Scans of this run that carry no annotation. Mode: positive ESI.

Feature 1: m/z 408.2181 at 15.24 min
- 188.070 / 1000
- 120.080 / 284
- 205.096 / 237
- 159.090 / 171
- 146.059 / 123
- 189.072 / 106
- 129.102 / 102
- 171.113 / 97
- 110.071 / 93
- 143.116 / 90
- 147.111 / 82
- 226.118 / 78
- 136.077 / 72
- 173.129 / 70
- 264.078 / 59
- 201.121 / 55
- 209.093 / 55
- 130.087 / 54

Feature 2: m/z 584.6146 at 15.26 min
- 182.082 / 1000
- 279.134 / 325
- 136.076 / 255
- 217.130 / 255
- 426.201 / 245
- 120.081 / 201
- 329.164 / 194
- 165.053 / 191
- 267.108 / 162
- 309.687 / 156
- 215.136 / 140
- 443.212 / 131
- 242.147 / 121
- 330.153 / 99
- 428.233 / 92
- 246.183 / 89
- 405.707 / 89
- 433.871 / 86

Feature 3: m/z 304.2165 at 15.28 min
- 113.059 / 1000
- 300.216 / 614
- 128.108 / 474
- 186.151 / 437
- 120.082 / 400
- 129.103 / 349
- 156.137 / 349
- 169.122 / 349
- 174.147 / 349
- 246.167 / 302
- 173.130 / 260
- 170.061 / 228
- 110.093 / 219
- 161.131 / 200
- 276.144 / 200
- 302.192 / 200
- 174.115 / 195
- 98.096 / 181

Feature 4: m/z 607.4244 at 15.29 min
- 546.362 / 1000
- 434.314 / 494
- 547.366 / 470
- 435.311 / 212
- 416.302 / 203
- 129.101 / 186
- 158.155 / 162
- 548.375 / 147
- 530.372 / 139
- 136.076 / 126
- 199.177 / 109
- 120.081 / 96
- 263.139 / 96
- 205.097 / 88
- 201.123 / 85
- 235.146 / 83
- 528.350 / 83
- 237.118 / 79

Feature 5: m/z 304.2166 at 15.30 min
- 113.059 / 1000
- 120.080 / 703
- 186.149 / 612
- 300.216 / 449
- 128.106 / 397
- 174.150 / 309
- 246.171 / 300
- 129.102 / 284
- 156.136 / 235
- 182.155 / 208
- 158.156 / 187
- 174.115 / 177
- 302.194 / 177
- 284.215 / 171
- 121.083 / 159
- 166.087 / 150
- 282.200 / 150
- 98.098 / 144

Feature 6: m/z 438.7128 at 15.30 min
- 136.076 / 1000
- 120.081 / 876
- 165.055 / 774
- 182.081 / 696
- 110.071 / 234
- 217.131 / 205
- 267.108 / 155
- 119.050 / 127
- 147.044 / 125
- 183.085 / 122
- 129.103 / 119
- 137.079 / 119
- 123.045 / 114
- 156.076 / 104
- 116.071 / 102
- 121.082 / 101
- 115.088 / 97
- 225.099 / 97

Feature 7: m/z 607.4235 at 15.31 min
- 546.363 / 1000
- 434.309 / 729
- 547.368 / 289
- 416.301 / 268
- 129.104 / 235
- 417.307 / 191
- 435.314 / 174
- 530.367 / 165
- 188.068 / 134
- 200.203 / 122
- 432.304 / 106
- 216.098 / 96
- 531.373 / 96
- 187.144 / 94
- 462.307 / 94
- 231.099 / 92
- 110.070 / 87
- 181.106 / 87

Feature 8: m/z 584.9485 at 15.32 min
- 182.081 / 1000
- 165.053 / 426
- 245.127 / 343
- 136.075 / 298
- 116.070 / 246
- 426.201 / 183
- 217.128 / 173
- 329.153 / 159
- 437.206 / 135
- 199.183 / 131
- 201.088 / 131
- 129.100 / 128
- 158.095 / 128
- 243.134 / 125
- 279.132 / 121
- 357.172 / 121
- 401.203 / 121
- 272.151 / 114

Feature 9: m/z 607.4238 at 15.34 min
- 546.365 / 1000
- 547.363 / 440
- 434.310 / 380
- 188.070 / 267
- 462.306 / 222
- 101.069 / 218
- 120.080 / 214
- 110.072 / 195
- 435.322 / 188
- 136.073 / 162
- 129.104 / 154
- 417.315 / 150
- 530.378 / 147
- 159.087 / 139
- 205.096 / 139
- 215.139 / 139
- 173.126 / 135
- 229.154 / 128

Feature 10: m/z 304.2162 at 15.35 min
- 120.080 / 1000
- 113.059 / 520
- 186.148 / 450
- 274.198 / 450
- 166.085 / 442
- 156.137 / 411
- 129.102 / 403
- 246.176 / 341
- 242.192 / 302
- 147.113 / 287
- 136.071 / 279
- 225.151 / 264
- 300.228 / 264
- 121.082 / 248
- 128.107 / 248
- 174.150 / 248
- 225.066 / 240
- 245.139 / 209

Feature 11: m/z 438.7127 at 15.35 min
- 120.080 / 1000
- 165.054 / 907
- 136.075 / 840
- 182.080 / 757
- 119.046 / 219
- 166.059 / 215
- 110.071 / 190
- 267.107 / 169
- 218.136 / 146
- 123.041 / 143
- 217.136 / 141
- 183.086 / 129
- 121.082 / 127
- 188.070 / 124
- 147.044 / 118
- 137.079 / 116
- 249.156 / 114
- 239.118 / 112

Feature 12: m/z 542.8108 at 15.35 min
- 199.180 / 1000
- 231.097 / 854
- 203.102 / 416
- 227.174 / 358
- 215.138 / 328
- 302.135 / 244
- 120.081 / 209
- 200.183 / 198
- 129.102 / 177
- 201.086 / 167
- 183.146 / 133
- 187.144 / 123
- 232.104 / 119
- 197.127 / 114
- 211.144 / 102
- 213.084 / 100
- 182.082 / 98
- 132.102 / 86

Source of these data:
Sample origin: Homo sapiens
Instrument: maXis
Clinical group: cystic fibrosis
Method: maXis instrument, HPLC
Material: sputum
Project: CF sputum HPLC CF v non-CF maxis
